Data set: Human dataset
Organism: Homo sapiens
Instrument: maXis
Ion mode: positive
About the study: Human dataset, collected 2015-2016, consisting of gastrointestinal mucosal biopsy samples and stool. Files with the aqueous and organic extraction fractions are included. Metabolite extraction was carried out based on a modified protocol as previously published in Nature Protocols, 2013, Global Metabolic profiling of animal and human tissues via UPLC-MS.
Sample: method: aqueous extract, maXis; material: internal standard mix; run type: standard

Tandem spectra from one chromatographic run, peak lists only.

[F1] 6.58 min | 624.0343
  393.969 ... 4
  413.975 ... 3
  415.971 ... 2
  455.986 ... 3
  475.992 ... 4
  477.988 ... 8
  540.005 ... 17
  558.015 ... 5
  622.029 ... 100
  624.032 ... 3

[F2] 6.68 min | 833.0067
  101.073 ... 19
  120.080 ... 100
  129.100 ... 72
  136.074 ... 20
  157.097 ... 23
  167.080 ... 21
  187.073 ... 22
  187.142 ... 52
  197.127 ... 25
  198.138 ... 17
  199.109 ... 24
  205.103 ... 21
  214.151 ... 18
  215.139 ... 25
  216.100 ... 25
  228.134 ... 22
  228.180 ... 18
  231.097 ... 28
  231.118 ... 24
  233.058 ... 38
  240.131 ... 43
  242.150 ... 23
  249.125 ... 41
  259.106 ... 22
  300.119 ... 27
  320.154 ... 20
  356.144 ... 32
  360.154 ... 18
  362.100 ... 18
  456.208 ... 21
  474.193 ... 23
  659.919 ... 28
  685.402 ... 18
  773.479 ... 19
  823.508 ... 19
  823.993 ... 18

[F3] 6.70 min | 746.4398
  110.070 ... 19
  120.080 ... 100
  121.087 ... 29
  129.067 ... 21
  129.101 ... 54
  136.076 ... 36
  157.135 ... 20
  159.094 ... 32
  167.080 ... 18
  169.135 ... 20
  186.124 ... 20
  200.143 ... 19
  201.123 ... 28
  203.104 ... 18
  207.113 ... 19
  210.159 ... 20
  214.152 ... 33
  215.159 ... 21
  222.124 ... 24
  243.139 ... 21
  244.091 ... 19
  244.125 ... 20
  249.115 ... 17
  256.094 ... 20
  272.167 ... 23
  292.125 ... 29
  312.149 ... 29
  330.136 ... 18
  355.172 ... 20
  356.141 ... 19
  370.221 ... 20
  413.217 ... 17
  432.226 ... 19
  469.223 ... 23
  640.277 ... 18
  716.442 ... 22

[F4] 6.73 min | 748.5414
  110.070 ... 21
  120.081 ... 100
  121.080 ... 23
  127.088 ... 24
  129.101 ... 48
  130.064 ... 26
  132.079 ... 21
  136.073 ... 30
  143.116 ... 44
  156.076 ... 22
  169.132 ... 30
  183.149 ... 31
  185.089 ... 26
  199.105 ... 18
  200.106 ... 25
  201.124 ... 24
  212.101 ... 28
  225.126 ... 18
  226.161 ... 19
  228.138 ... 18
  237.130 ... 19
  257.195 ... 18
  300.127 ... 20
  329.189 ... 24
  341.155 ... 21
  354.202 ... 18
  357.209 ... 21
  385.253 ... 18
  427.200 ... 20
  447.206 ... 18
  464.229 ... 24
  481.253 ... 18
  483.209 ... 22
  572.257 ... 22
  643.336 ... 19
  676.288 ... 20

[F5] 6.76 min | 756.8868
  110.071 ... 44
  120.083 ... 53
  129.064 ... 20
  129.101 ... 100
  132.080 ... 26
  136.076 ... 57
  138.091 ... 28
  141.105 ... 23
  153.104 ... 22
  157.093 ... 26
  159.093 ... 28
  166.064 ... 25
  173.125 ... 46
  181.061 ... 27
  183.113 ... 27
  185.169 ... 24
  186.089 ... 25
  186.117 ... 22
  195.106 ... 28
  197.127 ... 23
  201.090 ... 22
  209.101 ... 28
  212.097 ... 23
  217.083 ... 36
  226.130 ... 23
  240.135 ... 21
  249.130 ... 21
  260.140 ... 22
  265.116 ... 21
  283.165 ... 23
  298.172 ... 30
  341.139 ... 21
  430.210 ... 23
  606.316 ... 21
  644.010 ... 26
  687.326 ... 22

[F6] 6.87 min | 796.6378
  110.071 ... 30
  120.083 ... 44
  129.100 ... 100
  130.062 ... 26
  132.074 ... 29
  136.074 ... 52
  143.115 ... 30
  157.133 ... 35
  159.088 ... 39
  171.113 ... 30
  171.152 ... 30
  175.082 ... 25
  185.093 ... 38
  192.075 ... 35
  201.122 ... 34
  209.095 ... 34
  212.105 ... 29
  213.081 ... 35
  213.114 ... 26
  216.139 ... 28
  230.147 ... 28
  235.132 ... 25
  240.131 ... 36
  242.149 ... 24
  251.146 ... 29
  282.144 ... 26
  283.139 ... 45
  284.127 ... 39
  315.168 ... 25
  530.253 ... 26
  629.311 ... 29
  660.354 ... 24
  673.352 ... 25
  687.324 ... 29
  726.846 ... 26
  731.917 ... 25

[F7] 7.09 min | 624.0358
  331.953 ... 2
  351.957 ... 2
  393.971 ... 4
  413.977 ... 4
  415.971 ... 3
  455.988 ... 3
  475.993 ... 3
  477.989 ... 7
  540.005 ... 16
  541.008 ... 2
  558.015 ... 6
  622.029 ... 100
  624.033 ... 2

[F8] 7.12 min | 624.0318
  331.952 ... 3
  393.969 ... 5
  413.975 ... 4
  415.973 ... 3
  455.988 ... 3
  475.991 ... 4
  477.988 ... 7
  540.004 ... 19
  541.007 ... 3
  558.017 ... 8
  622.030 ... 100
  624.034 ... 3

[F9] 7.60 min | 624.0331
  393.971 ... 4
  413.976 ... 3
  415.971 ... 3
  455.986 ... 3
  475.992 ... 4
  477.989 ... 6
  540.005 ... 16
  541.011 ... 2
  558.017 ... 6
  622.029 ... 100
  624.032 ... 3

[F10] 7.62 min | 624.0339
  331.955 ... 3
  351.962 ... 2
  393.969 ... 4
  413.975 ... 2
  415.971 ... 3
  455.985 ... 5
  475.995 ... 4
  477.987 ... 7
  540.006 ... 15
  558.015 ... 7
  622.029 ... 100
  624.037 ... 3

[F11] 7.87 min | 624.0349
  331.954 ... 2
  393.969 ... 3
  413.978 ... 3
  415.970 ... 2
  455.984 ... 4
  475.993 ... 4
  477.988 ... 7
  540.006 ... 17
  541.009 ... 3
  558.018 ... 6
  622.029 ... 100
  624.031 ... 3

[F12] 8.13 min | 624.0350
  351.959 ... 2
  393.969 ... 3
  413.977 ... 3
  415.968 ... 2
  455.987 ... 3
  475.992 ... 4
  477.988 ... 7
  540.006 ... 14
  541.007 ... 2
  558.017 ... 5
  622.030 ... 100
  624.030 ... 3

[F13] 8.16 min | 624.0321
  331.952 ... 2
  393.970 ... 3
  413.974 ... 2
  415.969 ... 3
  455.986 ... 3
  475.993 ... 3
  477.990 ... 8
  540.005 ... 17
  558.017 ... 5
  622.029 ... 100
  624.032 ... 3

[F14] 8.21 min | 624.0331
  331.952 ... 2
  351.960 ... 2
  393.968 ... 6
  413.976 ... 3
  455.987 ... 4
  475.994 ... 4
  477.987 ... 9
  540.006 ... 14
  541.005 ... 2
  558.016 ... 6
  622.029 ... 100
  624.030 ... 3

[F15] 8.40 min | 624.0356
  331.953 ... 2
  393.970 ... 4
  415.975 ... 3
  455.985 ... 4
  475.993 ... 3
  477.986 ... 6
  540.005 ... 14
  541.008 ... 2
  558.015 ... 4
  622.029 ... 100
  624.033 ... 4

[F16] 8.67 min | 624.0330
  331.953 ... 3
  393.970 ... 4
  413.975 ... 3
  455.986 ... 3
  475.991 ... 3
  477.990 ... 7
  540.006 ... 16
  541.005 ... 2
  558.014 ... 5
  622.029 ... 100

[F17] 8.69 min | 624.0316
  331.951 ... 3
  393.969 ... 4
  413.974 ... 3
  415.969 ... 3
  455.987 ... 5
  475.993 ... 4
  477.988 ... 7
  540.005 ... 15
  558.016 ... 4
  622.029 ... 100
  624.034 ... 3

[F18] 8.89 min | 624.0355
  331.952 ... 2
  351.959 ... 2
  393.968 ... 5
  413.977 ... 4
  415.970 ... 2
  455.987 ... 4
  475.992 ... 4
  477.988 ... 6
  540.005 ... 16
  541.007 ... 3
  558.016 ... 6
  622.029 ... 100
  624.033 ... 3

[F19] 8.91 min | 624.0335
  331.952 ... 3
  393.970 ... 4
  413.976 ... 3
  415.971 ... 3
  455.986 ... 4
  475.995 ... 6
  477.989 ... 6
  540.005 ... 18
  541.007 ... 2
  558.014 ... 5
  622.030 ... 100
  624.030 ... 3

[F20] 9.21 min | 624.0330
  331.951 ... 3
  393.969 ... 4
  455.987 ... 3
  475.992 ... 4
  477.987 ... 6
  540.004 ... 15
  541.003 ... 2
  558.014 ... 6
  622.029 ... 100
  624.034 ... 3

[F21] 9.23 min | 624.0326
  269.935 ... 3
  331.953 ... 2
  351.961 ... 3
  353.955 ... 2
  393.969 ... 6
  413.976 ... 3
  415.971 ... 3
  455.987 ... 5
  475.991 ... 3
  477.987 ... 9
  540.005 ... 20
  541.012 ... 3
  558.017 ... 6
  622.029 ... 100
  624.031 ... 3

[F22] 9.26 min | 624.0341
  331.953 ... 3
  393.971 ... 4
  413.975 ... 3
  415.970 ... 3
  455.987 ... 2
  475.994 ... 4
  477.990 ... 6
  540.006 ... 15
  541.009 ... 3
  558.015 ... 6
  622.030 ... 100
  624.032 ... 3

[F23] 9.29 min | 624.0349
  331.953 ... 3
  351.959 ... 2
  393.971 ... 3
  413.975 ... 2
  455.984 ... 3
  475.992 ... 4
  477.988 ... 7
  540.007 ... 16
  558.016 ... 4
  622.030 ... 100
  624.033 ... 3

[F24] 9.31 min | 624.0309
  331.951 ... 2
  393.970 ... 3
  415.971 ... 2
  455.988 ... 4
  475.993 ... 3
  477.989 ... 6
  540.004 ... 13
  541.004 ... 2
  558.015 ... 5
  622.029 ... 100
  624.031 ... 4

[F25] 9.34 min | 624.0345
  331.953 ... 2
  351.959 ... 2
  393.972 ... 4
  413.975 ... 3
  415.971 ... 2
  455.985 ... 3
  475.994 ... 4
  477.989 ... 7
  540.005 ... 15
  541.009 ... 2
  558.015 ... 5
  622.030 ... 100
  624.033 ... 3

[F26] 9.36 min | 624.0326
  331.954 ... 3
  351.958 ... 2
  393.970 ... 4
  455.988 ... 4
  475.994 ... 4
  477.988 ... 6
  540.005 ... 17
  541.007 ... 2
  558.014 ... 5
  622.029 ... 100
  624.030 ... 4

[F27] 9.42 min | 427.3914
  115.956 ... 7
  119.980 ... 6
  140.889 ... 6
  159.969 ... 7
  164.980 ... 8
  182.009 ... 7
  186.979 ... 6
  188.911 ... 6
  191.987 ... 8
  215.040 ... 8
  216.137 ... 6
  218.161 ... 6
  220.095 ... 7
  227.859 ... 6
  229.187 ... 10
  230.048 ... 6
  231.906 ... 8
  233.898 ... 6
  267.961 ... 9
  269.235 ... 7
  278.880 ... 7
  287.887 ... 6
  294.127 ... 7
  318.161 ... 6
  319.866 ... 7
  324.326 ... 100
  325.327 ... 24
  328.190 ... 6
  334.859 ... 7
  341.262 ... 6
  341.743 ... 7
  343.220 ... 6
  344.379 ... 7
  352.912 ... 6
  363.289 ... 6
  423.176 ... 7

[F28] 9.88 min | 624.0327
  331.952 ... 2
  393.970 ... 5
  413.976 ... 3
  415.973 ... 2
  455.987 ... 3
  475.994 ... 3
  477.988 ... 7
  540.006 ... 15
  541.005 ... 2
  558.016 ... 4
  622.029 ... 100
  624.036 ... 3

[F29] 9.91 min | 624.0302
  331.952 ... 3
  351.961 ... 2
  393.971 ... 4
  413.976 ... 5
  415.973 ... 3
  455.985 ... 4
  475.992 ... 5
  477.988 ... 6
  540.007 ... 17
  541.010 ... 2
  558.018 ... 5
  622.029 ... 100
  624.027 ... 3

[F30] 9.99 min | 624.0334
  393.970 ... 4
  413.977 ... 3
  415.969 ... 3
  455.985 ... 3
  475.994 ... 3
  477.987 ... 8
  540.005 ... 13
  558.015 ... 6
  622.029 ... 100
  624.034 ... 4
